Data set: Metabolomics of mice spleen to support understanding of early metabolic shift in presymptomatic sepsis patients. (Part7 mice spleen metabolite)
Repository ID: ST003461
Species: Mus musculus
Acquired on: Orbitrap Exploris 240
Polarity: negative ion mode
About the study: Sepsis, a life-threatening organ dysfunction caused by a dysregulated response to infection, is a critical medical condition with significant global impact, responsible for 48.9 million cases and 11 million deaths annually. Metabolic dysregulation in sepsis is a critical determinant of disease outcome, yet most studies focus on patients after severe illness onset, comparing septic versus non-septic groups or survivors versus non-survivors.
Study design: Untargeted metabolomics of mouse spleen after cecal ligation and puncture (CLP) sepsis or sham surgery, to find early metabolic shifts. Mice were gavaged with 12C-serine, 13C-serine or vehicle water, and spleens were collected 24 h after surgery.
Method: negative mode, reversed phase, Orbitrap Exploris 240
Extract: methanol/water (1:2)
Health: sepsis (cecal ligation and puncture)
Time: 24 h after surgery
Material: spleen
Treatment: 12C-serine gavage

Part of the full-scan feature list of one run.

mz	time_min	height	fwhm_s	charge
300.992	4.03	5.4e4	5	-
277.929	4.03	5.1e4	5	-
160.842	4.04	2.0e5	7	-
187.861	4.04	6.5e4	7	-
129.936	4.11	4.1e5	3	-
116.929	4.11	3.0e5	17	-
199.899	4.11	2.1e5	18	-
123.902	4.11	2.1e5	49	-
219.863	4.11	2.0e5	4	-
101.941	4.11	1.9e5	110	-
144.923	4.11	1.7e5	4	-
173.926	4.11	1.6e5	4	-
223.902	4.11	1.6e5	7	-
303.914	4.11	1.2e5	5	-
238.875	4.11	1.2e5	6	-
85.947	4.11	1.2e5	3	-
293.885	4.11	1.2e5	5	-
213.873	4.11	1.1e5	6	-
133.907	4.11	1.1e5	48	-
275.919	4.11	1.0e5	6	-
252.916	4.11	9.8e4	6	-
91.912	4.11	9.3e4	46	-
148.879	4.11	8.9e4	19	-
248.904	4.11	8.7e4	18	-
265.890	4.11	8.7e4	6	-
656.715	4.11	8.4e4	6	-
119.908	4.11	7.6e4	2	-
242.887	4.11	7.2e4	6	-
165.844	4.11	6.6e4	7	-
101.934	4.11	6.0e4	3	-
283.856	4.11	5.9e4	4	-
122.894	4.11	5.6e4	47	-
155.910	4.11	5.4e4	6	-
163.941	4.12	2.4e5	122	-
233.931	4.13	1.6e5	123	-
102.934	4.13	7.4e4	66	-
162.893	4.13	5.3e4	122	-
342.997	4.14	2.5e5	3	-
596.882	4.14	1.7e5	3	1
389.003	4.14	1.5e5	3	-
